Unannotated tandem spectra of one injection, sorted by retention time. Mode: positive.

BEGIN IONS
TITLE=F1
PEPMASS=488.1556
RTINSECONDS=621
139.0422 14
146.0337 8
154.0479 23
163.0750 11
181.0550 9
189.0901 7
221.0818 6
245.1079 10
246.2011 8
296.0509 12
310.0899 8
316.0610 7
326.1025 100
326.1971 13
327.1046 11
446.3026 6
471.0902 8
488.1541 49
END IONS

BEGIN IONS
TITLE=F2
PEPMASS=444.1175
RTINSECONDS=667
88.9861 9
95.0843 17
111.0045 8
123.0433 10
151.0746 100
152.0788 10
165.0904 11
175.1127 13
191.1045 45
263.0710 12
269.2115 10
279.0644 11
291.0647 90
292.0675 44
293.0724 10
303.0643 9
426.3088 9
427.3176 10
END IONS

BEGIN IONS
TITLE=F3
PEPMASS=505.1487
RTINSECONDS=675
55.0535 10
123.0783 6
161.0978 8
165.0901 7
191.1389 6
206.0660 5
237.1084 5
342.8866 6
343.0945 100
343.1337 4
344.1013 39
345.0738 19
345.1035 8
418.0632 6
496.6552 4
505.1516 8
END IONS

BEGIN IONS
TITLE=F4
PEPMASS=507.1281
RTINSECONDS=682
99.0426 9
109.1026 7
138.0879 9
152.0402 6
182.0582 9
261.0921 7
295.1678 7
317.0794 40
324.0538 9
345.0758 100
346.0758 24
347.0768 7
387.0775 6
400.0925 6
439.0765 7
450.7496 7
470.2379 8
507.1323 19
END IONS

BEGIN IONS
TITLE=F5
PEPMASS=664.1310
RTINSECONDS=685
145.0492 13
145.0652 10
182.0463 11
217.0849 9
226.0875 11
289.0419 15
290.0852 13
302.0778 15
310.1332 10
377.1115 10
461.1083 10
463.4197 12
488.0959 100
488.1568 9
489.1034 33
490.0998 9
502.3180 16
664.1274 19
END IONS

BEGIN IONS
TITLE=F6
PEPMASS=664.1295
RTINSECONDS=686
85.0299 6
126.0785 7
137.0582 7
153.0395 4
189.0773 11
207.0651 6
273.0714 4
276.0488 6
336.0830 8
488.0969 100
489.0974 22
490.1033 5
502.3245 6
503.1827 5
503.3397 5
503.3715 5
547.2235 5
664.1347 15
END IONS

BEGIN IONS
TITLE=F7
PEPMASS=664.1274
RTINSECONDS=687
97.0266 6
163.0714 4
188.0706 6
262.0479 4
273.0276 5
282.1491 4
351.2497 5
360.0745 5
362.0652 6
460.1083 6
488.0962 100
489.1017 44
490.1073 10
502.3260 10
503.3449 7
647.2068 5
664.1308 21
END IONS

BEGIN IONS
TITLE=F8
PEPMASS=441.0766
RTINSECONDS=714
107.0109 9
123.0771 9
123.1141 10
139.0548 6
153.0172 100
154.0212 14
154.0897 5
165.0912 6
179.0447 6
186.1011 8
187.0744 9
203.0717 5
234.7986 11
271.0604 8
279.0734 8
291.0616 8
331.0424 8
332.0488 7
END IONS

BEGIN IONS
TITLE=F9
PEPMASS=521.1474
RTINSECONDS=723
142.0608 12
165.0701 7
274.0654 8
281.0500 12
292.0924 12
297.0846 8
315.1554 9
316.0767 8
317.0771 49
318.0906 20
319.0877 10
331.0999 14
343.0887 8
343.1289 12
359.0899 100
360.0939 32
410.0735 8
490.0717 12
END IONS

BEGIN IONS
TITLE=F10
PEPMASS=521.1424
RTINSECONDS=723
119.0558 8
161.0597 7
176.0804 8
181.0498 6
197.0833 8
300.0793 7
315.0963 8
317.0797 100
318.0867 16
331.0936 20
343.0874 7
357.1321 6
359.0890 70
360.0972 21
361.1036 10
370.0830 6
426.1334 7
521.1453 7
END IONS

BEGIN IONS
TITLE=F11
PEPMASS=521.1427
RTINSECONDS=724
91.0400 8
122.1060 5
181.0516 5
192.8006 5
221.0251 7
271.0788 7
297.1010 7
309.0319 5
316.0720 10
317.0781 68
318.0840 15
319.2654 5
331.0964 14
333.0926 6
359.0919 100
360.0960 16
361.1089 8
398.0667 5
END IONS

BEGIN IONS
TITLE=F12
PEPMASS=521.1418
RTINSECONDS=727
87.9673 11
179.0179 8
184.0677 7
185.0648 7
202.0831 9
269.0976 7
316.0715 15
317.0790 81
318.0845 13
318.2658 7
331.0987 20
339.0542 7
343.0873 7
359.0901 100
360.0948 50
361.1039 13
362.1074 12
400.1271 13
END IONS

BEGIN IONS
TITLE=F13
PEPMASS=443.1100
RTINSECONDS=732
85.0652 13
123.0463 36
139.0435 11
146.0769 12
153.0165 29
154.0216 9
192.1128 12
205.1219 9
263.0717 23
265.0849 15
273.0611 12
278.0577 13
279.0696 10
291.0674 100
292.0698 35
293.0796 10
322.0824 11
425.0947 11
END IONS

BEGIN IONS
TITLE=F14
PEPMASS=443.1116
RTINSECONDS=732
105.0911 10
123.0446 16
126.0240 8
139.0374 19
147.0448 13
153.0192 15
176.0477 7
235.0741 9
236.0748 11
237.0528 12
263.0670 20
279.0588 8
291.0661 100
292.0719 26
293.0786 23
321.0756 12
348.0569 8
443.1118 30
END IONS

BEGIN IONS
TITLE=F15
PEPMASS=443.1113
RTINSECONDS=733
55.0549 10
119.0467 10
139.0380 14
151.0739 10
153.0175 12
154.0214 10
165.0509 9
167.0678 9
184.1316 8
219.0717 10
221.0580 8
237.0547 10
249.0951 9
273.0734 9
291.0654 100
292.0718 33
293.0809 14
443.1103 32
END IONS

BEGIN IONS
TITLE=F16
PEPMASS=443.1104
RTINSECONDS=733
119.0466 7
122.0347 9
123.0438 17
126.0973 11
128.0943 8
139.0377 7
153.0187 21
223.0737 6
232.1093 6
233.0610 8
237.0515 14
238.0672 8
263.0699 22
265.1080 6
291.0669 100
292.0692 34
441.2807 6
443.1085 20
END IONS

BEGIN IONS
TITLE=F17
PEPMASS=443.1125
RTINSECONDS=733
117.0346 6
139.0417 8
153.0193 12
206.0959 8
235.0720 7
250.0716 7
259.1624 8
264.0798 7
270.0917 6
271.0548 6
277.0450 8
278.0438 7
279.0620 17
291.0642 100
292.0711 48
293.0759 15
382.1273 8
443.1083 43
END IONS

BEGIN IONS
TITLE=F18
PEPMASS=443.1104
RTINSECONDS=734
119.0508 8
139.0411 16
149.1334 8
151.0762 23
154.0253 8
167.0683 7
189.0600 8
235.0716 10
250.0676 8
263.0692 17
265.0847 10
279.0578 8
291.0647 100
292.0709 39
293.0749 9
308.1932 7
387.6785 9
443.1100 30
END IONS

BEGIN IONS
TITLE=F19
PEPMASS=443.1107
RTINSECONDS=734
81.0685 8
85.0640 9
88.9414 11
123.0431 8
125.1022 7
147.0432 11
151.0759 7
153.0161 18
154.0181 8
167.0715 10
235.0774 11
251.0687 8
252.0730 8
263.0709 8
291.0654 100
292.0726 29
293.0729 14
443.1130 21
END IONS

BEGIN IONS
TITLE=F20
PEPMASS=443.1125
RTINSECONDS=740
80.0489 5
98.9845 5
119.0473 6
123.0429 13
151.0760 7
153.0195 12
154.0230 5
179.0334 7
235.0755 10
263.0689 13
271.0587 5
275.0718 6
279.0682 9
284.0627 7
291.0652 100
292.0676 28
293.0731 6
443.1147 32
END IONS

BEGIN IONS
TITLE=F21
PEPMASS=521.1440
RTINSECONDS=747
94.0640 6
95.0836 8
123.0418 7
161.0785 6
242.0747 5
271.0541 6
295.1115 8
317.0793 100
318.0840 22
319.0894 7
331.0990 16
349.0644 6
349.1590 10
359.0936 45
360.0943 22
361.0990 6
380.2564 7
521.1495 18
END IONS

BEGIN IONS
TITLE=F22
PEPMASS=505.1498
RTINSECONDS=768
153.0520 6
163.0382 6
172.1982 4
247.0722 6
315.1015 4
315.1616 7
325.0898 8
328.0699 5
342.7295 7
343.0953 100
344.1024 20
345.1007 12
382.0437 5
448.0934 7
505.1516 10
END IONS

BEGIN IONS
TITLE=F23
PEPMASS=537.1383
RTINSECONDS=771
160.9099 7
305.0886 6
316.0724 8
332.0629 18
343.0647 9
360.0982 6
374.0812 5
375.0320 7
375.0872 100
376.0848 7
376.9721 5
377.0990 10
448.1781 6
486.2110 5
493.4096 11
537.1309 12
END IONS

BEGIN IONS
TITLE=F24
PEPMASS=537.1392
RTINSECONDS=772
155.0686 9
179.0333 7
212.0800 6
263.1468 5
285.0787 5
306.1076 5
316.0673 8
316.1170 7
316.1783 6
332.0608 8
359.0761 8
374.1008 8
375.0860 100
376.0456 7
376.0871 10
377.0926 5
508.1659 5
537.1451 19
END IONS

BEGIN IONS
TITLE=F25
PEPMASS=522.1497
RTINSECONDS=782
81.0320 4
290.1192 7
305.1186 6
315.0943 4
317.0765 4
332.1000 5
333.1139 15
343.0965 8
346.0907 10
359.0881 22
359.2136 5
360.0594 5
360.0977 100
360.1346 7
361.1048 50
362.1019 6
486.3524 6
522.1539 5
END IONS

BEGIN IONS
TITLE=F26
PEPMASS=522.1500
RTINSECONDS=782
179.0745 5
250.8256 4
253.0504 4
287.1173 5
316.1078 6
319.0957 5
334.1136 5
343.0962 6
346.0856 12
359.0901 31
359.1671 5
360.0996 100
361.1045 48
362.1093 8
386.1229 4
486.3656 5
END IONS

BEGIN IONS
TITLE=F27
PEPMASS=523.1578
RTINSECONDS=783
131.0516 5
244.1246 5
289.0652 5
304.1118 5
305.1138 8
315.1014 12
317.0774 9
333.1027 6
334.1129 11
343.1001 14
344.1006 13
346.0803 19
359.0900 18
360.0978 100
361.1069 78
362.1083 15
364.0836 4
486.3603 5
END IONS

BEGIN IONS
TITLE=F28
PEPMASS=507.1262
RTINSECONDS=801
175.9401 4
233.9193 5
286.0109 7
316.0718 4
317.0817 40
318.1398 9
345.0758 100
346.0783 24
347.0846 8
353.0861 6
445.1014 4
507.1334 6
END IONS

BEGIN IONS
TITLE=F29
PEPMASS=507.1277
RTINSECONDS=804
317.0796 36
318.0877 5
343.0961 4
345.0755 100
346.0786 17
END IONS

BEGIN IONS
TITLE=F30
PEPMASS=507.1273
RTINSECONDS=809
317.0808 32
318.0854 5
345.0750 100
346.0804 23
END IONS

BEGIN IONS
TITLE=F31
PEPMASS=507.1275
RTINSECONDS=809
317.0803 34
318.0847 9
345.0749 100
346.0784 22
347.0828 4
507.1310 4
END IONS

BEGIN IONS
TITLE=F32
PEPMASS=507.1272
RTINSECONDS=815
317.0812 28
318.0850 8
345.0756 100
346.0783 15
507.1284 4
END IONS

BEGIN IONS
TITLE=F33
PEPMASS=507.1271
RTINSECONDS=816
317.0803 40
318.0838 10
345.0747 100
346.0791 19
END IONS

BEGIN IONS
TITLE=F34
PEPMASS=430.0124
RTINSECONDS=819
101.0616 11
105.0591 11
151.0772 11
191.1072 11
214.9759 10
231.9831 19
232.9895 22
241.9765 31
242.0107 11
245.9623 13
250.9998 10
260.9841 26
261.9957 11
270.9799 30
274.9620 17
374.0193 12
382.3452 11
430.0120 100
END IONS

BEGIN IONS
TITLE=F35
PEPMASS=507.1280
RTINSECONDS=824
317.0807 39
318.0840 5
345.0758 100
346.0792 19
END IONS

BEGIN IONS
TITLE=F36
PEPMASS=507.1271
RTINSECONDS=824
317.0810 41
318.0851 8
345.0757 100
346.0792 19
END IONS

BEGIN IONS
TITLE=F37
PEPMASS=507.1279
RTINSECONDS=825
317.0810 40
318.0838 7
345.0751 100
346.0793 18
END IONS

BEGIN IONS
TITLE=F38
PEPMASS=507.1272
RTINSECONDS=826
317.0806 48
318.0845 8
345.0753 100
346.0787 17
END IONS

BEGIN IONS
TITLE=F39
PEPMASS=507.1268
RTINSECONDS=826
317.0804 43
318.0838 9
345.0751 100
346.0799 22
END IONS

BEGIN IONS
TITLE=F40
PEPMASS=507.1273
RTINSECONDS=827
317.0801 43
318.0832 7
345.0755 100
346.0794 21
END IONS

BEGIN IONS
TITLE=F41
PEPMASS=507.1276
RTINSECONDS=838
52.0546 5
165.1242 4
281.1347 6
283.9335 5
317.0792 51
317.6804 4
318.0833 16
343.0981 10
344.1078 8
344.9185 4
345.0757 100
345.1338 4
346.0810 35
347.0782 13
348.0784 4
END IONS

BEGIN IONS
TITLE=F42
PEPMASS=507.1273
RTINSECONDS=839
317.0795 34
317.1118 4
318.0819 8
344.1017 11
345.0746 100
346.0789 18
347.0817 4
END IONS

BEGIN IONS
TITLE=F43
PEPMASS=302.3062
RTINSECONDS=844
57.0690 16
58.0777 7
70.0660 15
88.0768 9
95.0845 7
135.0887 10
137.0213 6
163.1138 9
178.1293 4
189.1675 5
195.1017 7
225.0106 9
302.3058 100
END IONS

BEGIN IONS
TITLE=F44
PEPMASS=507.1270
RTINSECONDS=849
157.0891 5
162.0523 8
300.0195 6
316.1075 9
317.0802 19
317.1090 5
343.0926 20
343.1374 8
344.1057 21
344.9955 4
345.0758 100
345.1053 19
346.0775 13
347.0887 6
END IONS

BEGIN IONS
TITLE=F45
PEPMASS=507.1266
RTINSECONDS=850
104.0688 5
200.1096 5
227.9514 6
235.8044 5
279.0899 5
317.0831 30
318.0928 5
343.0966 14
344.1056 32
345.0769 100
345.1096 23
346.0788 23
347.0792 7
375.0955 5
387.0910 5
448.0973 5
505.1478 5
END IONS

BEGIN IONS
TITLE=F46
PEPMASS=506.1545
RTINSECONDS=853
215.0301 6
300.1028 8
301.0863 5
315.0977 7
317.0772 50
318.0875 7
330.2938 10
343.0976 86
344.1014 100
345.0782 58
345.1071 18
346.0800 23
346.1079 8
361.0727 9
381.0744 5
404.7762 5
466.0806 7
END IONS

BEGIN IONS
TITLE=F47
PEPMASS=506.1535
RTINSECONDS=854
57.0603 6
109.0296 5
119.0489 10
265.0567 6
298.1022 4
313.9994 7
317.0794 9
327.1013 7
327.1881 7
329.0892 5
330.0906 9
343.0976 52
344.1022 100
345.0749 43
345.1069 22
359.0764 5
END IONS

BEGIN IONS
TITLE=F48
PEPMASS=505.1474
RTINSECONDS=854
85.0271 9
174.1273 4
220.1664 5
248.1476 4
248.7182 4
287.1225 5
298.0962 9
301.0821 4
317.0767 15
343.0953 69
344.1030 100
345.0760 61
345.1068 15
346.0835 5
417.9028 5
END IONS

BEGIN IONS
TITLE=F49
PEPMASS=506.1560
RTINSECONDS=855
138.1031 4
317.0784 8
343.0959 46
344.1030 100
344.1440 5
345.0753 21
345.1093 18
345.1626 5
346.0823 8
346.1039 7
END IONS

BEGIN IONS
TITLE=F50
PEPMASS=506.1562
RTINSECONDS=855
93.0705 4
315.1065 5
317.0814 10
330.0870 7
343.0958 71
344.1018 100
344.1383 7
345.0751 15
345.1065 43
346.0811 4
END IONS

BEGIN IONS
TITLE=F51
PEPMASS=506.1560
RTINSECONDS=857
315.1022 4
343.0968 59
344.1030 100
344.1408 4
345.0794 7
345.1073 19
END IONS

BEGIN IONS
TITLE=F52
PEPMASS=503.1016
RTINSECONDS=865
45.0331 9
123.0427 34
150.9702 9
180.1003 11
199.8570 9
200.0114 8
203.0650 9
265.0467 21
271.0587 9
295.8331 9
320.0353 13
321.0424 8
343.0966 100
343.6955 10
344.1056 26
346.1147 9
471.0574 7
503.0945 9
END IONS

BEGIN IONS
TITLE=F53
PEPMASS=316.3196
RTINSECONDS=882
45.0335 5
57.0692 17
70.0635 16
71.0862 9
85.1012 6
87.0651 10
88.0763 11
106.0866 17
108.0948 13
116.0704 9
151.0772 9
173.1301 7
183.0766 14
183.9158 12
256.1230 7
298.3033 9
316.3220 100
END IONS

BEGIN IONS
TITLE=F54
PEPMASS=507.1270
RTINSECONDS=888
124.0480 8
195.0217 8
232.9946 6
305.0957 5
317.0815 26
317.2748 6
318.0821 18
343.0995 7
344.1085 12
345.0736 100
346.0728 26
346.1044 5
346.3997 5
491.0907 7
507.1256 10
END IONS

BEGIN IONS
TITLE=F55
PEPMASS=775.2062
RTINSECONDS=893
169.1036 8
225.1279 9
257.2338 6
374.9922 6
433.9857 5
461.1025 100
461.1634 5
462.1049 29
493.1128 7
612.1443 7
612.1929 6
613.1483 38
613.2909 7
614.1560 26
615.6556 7
623.1661 23
624.1586 13
775.2081 25
END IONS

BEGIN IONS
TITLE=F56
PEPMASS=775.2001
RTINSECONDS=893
194.0820 4
378.6579 5
461.1024 100
461.1490 4
462.1048 37
463.1138 10
464.1153 9
474.8705 5
612.1450 7
613.1519 31
613.8239 4
614.1611 8
615.1576 5
623.1577 30
624.1566 13
625.1652 5
773.2085 5
775.1943 34
END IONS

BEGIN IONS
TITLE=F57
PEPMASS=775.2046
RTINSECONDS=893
356.8324 7
393.9337 5
448.0967 6
448.3697 7
460.1079 7
461.0993 100
462.1055 24
464.1130 6
612.1389 9
613.1464 29
614.1552 6
615.1603 6
616.1343 6
623.1558 59
623.2245 5
624.1591 14
625.1743 5
775.2035 32
END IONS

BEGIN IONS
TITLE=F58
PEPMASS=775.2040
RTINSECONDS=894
380.1916 4
433.4451 6
460.0902 19
461.0990 100
462.1097 51
463.1109 21
612.1049 4
612.1372 5
613.1487 53
614.1512 21
615.1555 7
623.1557 55
624.1572 15
775.2031 54
END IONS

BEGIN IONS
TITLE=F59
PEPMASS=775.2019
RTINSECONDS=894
287.2473 4
450.1040 6
460.0902 8
461.1028 100
461.1953 6
462.1049 17
612.1547 5
613.1518 31
614.1512 16
615.1530 5
623.1594 38
624.1511 17
775.2037 36
END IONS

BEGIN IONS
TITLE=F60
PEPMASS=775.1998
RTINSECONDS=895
460.0946 8
461.1021 100
462.1063 39
463.1036 6
612.1422 6
613.1474 34
614.1489 13
623.1571 37
624.1645 18
775.2039 46
END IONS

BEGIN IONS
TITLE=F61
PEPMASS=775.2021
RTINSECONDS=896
460.0933 7
461.1026 100
462.1035 37
463.1100 8
464.0941 5
612.1384 6
613.1472 40
614.1505 10
623.1515 45
624.1577 18
775.2059 35
END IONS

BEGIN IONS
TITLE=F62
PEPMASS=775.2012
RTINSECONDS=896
460.0966 5
461.1016 100
462.1045 17
613.1489 28
614.1541 8
623.1573 34
624.1636 10
625.1566 7
775.2039 44
END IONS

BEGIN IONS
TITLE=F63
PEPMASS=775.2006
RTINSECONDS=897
460.0975 6
461.1011 100
462.1050 30
463.1083 6
613.1475 24
614.1549 12
623.1580 32
624.1564 14
625.1534 5
775.2038 32
END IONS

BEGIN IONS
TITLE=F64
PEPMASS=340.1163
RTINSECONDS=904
112.0407 8
125.0565 10
131.0480 12
149.0471 14
170.0605 10
185.0617 10
199.0613 10
201.0750 9
212.0785 10
252.0658 7
267.0550 8
281.0683 8
293.0686 13
295.0478 37
295.0796 10
310.0655 22
311.0834 9
340.1195 100
END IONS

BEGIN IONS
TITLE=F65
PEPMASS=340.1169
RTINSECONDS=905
137.9833 12
141.0411 14
157.0255 11
170.0635 11
179.0857 10
185.0573 12
199.0627 18
267.0519 17
278.0810 14
280.0593 12
282.0779 18
293.0692 11
295.0461 49
296.0956 15
308.0872 22
310.0716 21
311.0763 13
340.1147 100
END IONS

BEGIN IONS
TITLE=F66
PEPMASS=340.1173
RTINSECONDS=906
109.0492 10
110.9780 9
138.0341 12
198.0518 17
199.0619 13
200.0712 12
236.0769 12
252.0708 10
254.0798 9
259.0729 12
267.0497 14
280.0990 13
281.0678 13
295.0479 35
296.0540 16
310.0703 20
321.2419 10
340.1191 100
END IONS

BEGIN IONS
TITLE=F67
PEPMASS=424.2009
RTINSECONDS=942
105.0672 26
165.1250 17
203.1996 14
278.0499 20
331.0372 17
424.2030 100
END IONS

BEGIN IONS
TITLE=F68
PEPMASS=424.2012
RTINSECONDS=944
110.0583 14
143.1077 19
155.0366 15
158.0739 8
171.0784 10
177.0616 11
182.0669 11
207.0064 9
395.1385 14
424.2020 100
END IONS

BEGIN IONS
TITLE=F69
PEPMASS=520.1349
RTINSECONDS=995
97.0672 9
121.9012 9
145.0475 5
216.1585 7
251.1570 7
300.0824 9
316.1422 6
328.1098 5
329.0760 17
330.0780 7
330.1057 7
357.0738 6
358.0845 100
358.4123 6
359.0871 22
360.0785 6
468.0554 5
503.1708 7
END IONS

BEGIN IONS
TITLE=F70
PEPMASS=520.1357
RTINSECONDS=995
127.0376 6
173.0300 5
190.1248 6
232.0848 4
314.8090 4
325.1918 5
329.0820 15
356.0706 5
357.0757 9
358.0809 100
358.1621 5
359.0846 25
360.0853 14
448.4169 4
END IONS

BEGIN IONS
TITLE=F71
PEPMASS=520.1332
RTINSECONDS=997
301.0842 5
328.0738 5
329.0798 12
331.0987 4
357.0744 6
358.0828 100
359.0903 35
END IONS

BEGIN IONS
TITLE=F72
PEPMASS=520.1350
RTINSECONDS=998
300.0781 5
329.0792 7
330.0844 14
357.0789 5
358.0840 100
359.0853 19
END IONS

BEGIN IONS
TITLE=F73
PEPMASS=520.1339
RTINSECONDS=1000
329.0796 14
330.0847 6
357.0744 5
358.0829 100
359.0872 20
360.0891 5
END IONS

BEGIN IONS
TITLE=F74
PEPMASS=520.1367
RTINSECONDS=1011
86.0948 6
113.1524 6
184.0761 5
206.9477 6
211.9627 9
247.8036 5
300.0848 7
301.0883 5
328.0721 10
329.0795 16
356.0551 10
357.0775 7
358.0829 100
358.1626 5
359.0859 24
360.0899 13
360.1404 6
404.0674 9
END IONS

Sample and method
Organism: Nepenthes x ventrata
Acquired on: Bruker Daltonics maXis series
Extract: polar (methanol buffer)
Time: 72 h
Treatment: fed Drosophila melanogaster
Method: concentrated injection, positive mode
Material: leaf blade
Project: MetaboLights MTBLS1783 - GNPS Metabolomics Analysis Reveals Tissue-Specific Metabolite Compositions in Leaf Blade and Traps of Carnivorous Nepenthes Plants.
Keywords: GNPS Metabolomics MetaboLights
